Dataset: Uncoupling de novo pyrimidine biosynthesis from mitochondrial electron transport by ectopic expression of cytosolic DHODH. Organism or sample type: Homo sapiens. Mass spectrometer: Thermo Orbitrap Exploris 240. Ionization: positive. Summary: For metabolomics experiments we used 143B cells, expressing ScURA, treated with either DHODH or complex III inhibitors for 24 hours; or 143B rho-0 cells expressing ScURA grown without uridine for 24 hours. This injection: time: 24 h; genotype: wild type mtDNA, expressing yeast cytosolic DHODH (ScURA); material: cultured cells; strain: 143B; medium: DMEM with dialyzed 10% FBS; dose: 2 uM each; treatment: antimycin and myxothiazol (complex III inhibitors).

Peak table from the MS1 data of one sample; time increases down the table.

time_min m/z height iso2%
1.26 550.351 3.1e5 -
1.26 325.201 2.5e5 -
1.26 486.306 2.1e5 -
1.26 309.170 2.0e5 -
1.26 622.408 1.6e5 -
1.26 283.092 1.6e5 -
1.26 391.342 1.4e5 -
1.27 328.212 7.6e5 -
1.27 395.243 6.5e5 -
1.27 297.242 4.5e5 -
1.27 359.164 4.1e5 -
1.27 524.298 3.7e5 -
1.27 267.172 3.1e5 -
1.27 263.237 2.3e5 -
1.27 435.214 1.9e5 -
1.27 336.311 1.9e5 -
1.27 299.185 1.8e5 -
1.27 313.237 1.7e5 -
1.27 209.096 1.6e5 -
1.27 414.257 1.6e5 -
1.27 333.167 1.2e5 -
1.29 419.241 5.8e5 -
1.29 227.200 3.9e5 -
1.29 260.168 2.7e5 -
1.29 295.227 2.1e5 -
1.29 193.101 1.6e5 -
1.29 281.248 1.3e5 -
1.29 257.150 1.2e5 -
1.30 295.190 5.9e5 -
1.30 430.280 4.9e5 -
1.30 262.144 3.0e5 -
1.30 341.154 2.8e5 -
1.30 356.280 2.3e5 -
1.30 279.232 2.2e5 -
1.30 306.300 2.0e5 -
1.30 205.086 1.8e5 -
1.30 297.170 1.6e5 -
1.30 291.253 1.6e5 -
1.30 346.216 1.1e5 -
1.30 296.253 8.2e4 -
1.32 221.117 1.1e6 -
1.32 432.238 6.3e5 -
1.32 312.217 5.7e5 -
1.32 293.175 5.1e5 -
1.32 207.117 3.2e5 -
1.32 270.279 2.7e5 -
1.32 546.355 2.6e5 -
1.32 281.175 2.6e5 -
1.32 121.065 2.4e5 -
1.32 376.191 2.2e5 -
1.32 310.201 2.1e5 -
1.32 430.203 2.0e5 -
1.32 500.322 1.9e5 -
1.32 880.084 1.6e5 -
1.32 228.232 1.6e5 -
1.32 256.263 1.5e5 -
1.32 159.065 1.4e5 -
1.32 409.221 1.4e5 -
1.32 96.795 1.3e5 -
1.32 327.180 1.2e5 -
1.32 316.212 1.2e5 -
1.32 286.238 1.1e5 -
1.33 259.169 1.2e6 -
1.33 367.132 1.1e6 -
1.33 105.070 7.4e5 -
1.33 329.154 5.8e5 -
1.33 272.186 5.0e5 -
1.33 508.376 4.6e5 -
1.33 232.137 3.8e5 -
1.33 259.190 3.7e5 -
1.33 445.233 2.9e5 -
1.33 316.178 2.8e5 -
1.33 438.298 2.7e5 -
1.33 327.174 2.7e5 -
1.33 283.190 2.7e5 -
1.33 503.296 2.5e5 -
1.33 490.243 2.5e5 -
1.33 241.180 2.5e5 -
1.33 524.335 2.4e5 -
1.33 330.264 2.3e5 -
1.33 568.340 2.3e5 -
1.33 237.148 2.2e5 -
1.33 528.309 2.1e5 -
1.33 203.107 2.0e5 -
1.33 289.274 2.0e5 -
1.33 522.319 1.8e5 -
1.33 297.164 1.7e5 -
1.33 320.256 1.7e5 -
1.33 191.179 1.7e5 -
1.33 327.078 1.7e5 -
1.33 417.225 1.6e5 -
1.33 269.175 1.6e5 -
1.33 312.183 1.6e5 -
1.33 524.361 1.5e5 -
1.33 381.148 1.4e5 -
1.33 147.065 1.3e5 -
1.33 101.052 1.2e5 -
1.35 524.372 1.1e6 -
1.35 413.253 6.8e5 -
1.35 343.133 5.4e5 -
